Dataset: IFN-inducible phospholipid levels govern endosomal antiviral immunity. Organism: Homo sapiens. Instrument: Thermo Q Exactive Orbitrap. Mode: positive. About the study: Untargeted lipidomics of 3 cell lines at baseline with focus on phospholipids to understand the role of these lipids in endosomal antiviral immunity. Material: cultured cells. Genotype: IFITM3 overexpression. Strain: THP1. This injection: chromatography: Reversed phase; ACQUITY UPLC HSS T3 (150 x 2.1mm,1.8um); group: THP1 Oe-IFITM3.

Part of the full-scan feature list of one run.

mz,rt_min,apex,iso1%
361.3788,5.28,6.3e4,27
235.2333,5.28,2.7e4,-
459.4884,5.28,2.1e4,41
639.4081,5.28,1.5e4,-
325.2273,5.29,2.1e4,-
127.1269,5.29,1.5e4,-
598.3350,5.31,1.9e4,-
356.2796,5.31,1.4e4,-
268.2634,5.32,1.3e5,19
339.2894,5.32,4.5e4,-
200.2373,5.32,3.9e4,-
524.2981,5.32,3.0e4,-
581.3084,5.32,2.3e4,-
446.4315,5.32,1.5e4,-
494.3242,5.34,6.2e4,-
542.4264,5.34,2.2e4,-
303.2894,5.37,3.7e4,-
320.3160,5.37,3.0e4,-
400.2727,5.37,3.0e4,-
383.2463,5.37,2.8e4,-
247.2269,5.37,2.0e4,-
318.3003,5.38,1.8e4,-
584.4732,5.40,2.2e4,-
864.6251,5.40,1.7e4,-
385.1782,5.41,5.5e4,23
540.4471,5.41,3.0e4,-
498.4001,5.41,2.1e4,-
457.3204,5.41,1.3e4,-
444.2990,5.43,5.5e4,21
364.3420,5.43,4.9e4,-
347.3157,5.43,4.8e4,-
496.4207,5.43,4.0e4,-
576.3776,5.43,2.3e4,-
488.3253,5.44,8.7e4,25
532.3517,5.44,5.2e4,-
426.2614,5.44,4.0e4,22
452.3946,5.44,3.8e4,-
408.3684,5.44,3.5e4,-
655.3158,5.44,3.3e4,-
611.3558,5.44,2.5e4,-
374.3267,5.44,2.5e4,-
391.3417,5.44,2.3e4,-
595.3820,5.44,1.9e4,-
820.5989,5.46,2.3e4,-
298.3470,5.47,1.0e5,25
409.2350,5.47,2.2e4,-
556.2882,5.47,2.2e4,-
520.3401,5.49,2.6e4,-
493.2931,5.49,1.9e4,-
411.0937,5.49,1.9e4,-
223.0638,5.49,1.8e4,-
297.0825,5.49,1.7e4,-
559.3244,5.49,1.5e4,-
776.5728,5.50,4.2e4,46
511.3035,5.50,3.4e4,-
587.4267,5.50,2.5e4,-
567.3296,5.50,2.5e4,31
551.3555,5.52,2.9e4,40
454.3739,5.52,2.0e4,-
344.3161,5.52,1.5e4,-
179.0354,5.53,2.2e4,-
197.1978,5.53,1.4e4,-
732.5468,5.56,7.2e4,31
132.1329,5.56,2.0e4,-
507.3296,5.58,6.8e4,38
410.3478,5.59,1.3e4,-
403.2328,5.61,1.9e4,-
543.4006,5.62,5.5e4,30
523.3036,5.62,2.4e4,-
482.3243,5.62,2.1e4,-
502.2932,5.62,2.0e4,-
604.4056,5.62,1.8e4,-
688.5205,5.64,7.8e4,40
452.2772,5.64,7.5e4,25
666.4339,5.64,5.9e4,39
435.2508,5.64,3.9e4,25
423.3581,5.64,2.1e4,-
478.2931,5.64,1.8e4,-
520.3402,5.68,7.1e4,24
197.1917,5.68,1.5e4,-
458.3476,5.70,2.9e5,28
644.4945,5.70,1.4e5,36
499.3743,5.70,1.2e5,33
390.3577,5.70,1.5e4,-
463.3031,5.71,8.0e4,31
528.4264,5.71,2.0e4,-
479.2772,5.71,1.9e4,-
878.6402,5.71,1.4e4,-
235.2285,5.71,1.4e4,-
288.2898,5.74,2.6e4,-
466.3295,5.74,2.2e4,-
419.2767,5.77,3.7e4,29
834.6149,5.77,2.6e4,-
600.4682,5.77,2.1e5,33
197.1924,5.77,1.7e4,-
502.2931,5.80,4.3e4,-
346.3317,5.80,1.7e4,-
455.3480,5.80,1.5e5,26
414.3214,5.80,1.2e5,23
397.2949,5.80,2.6e4,-
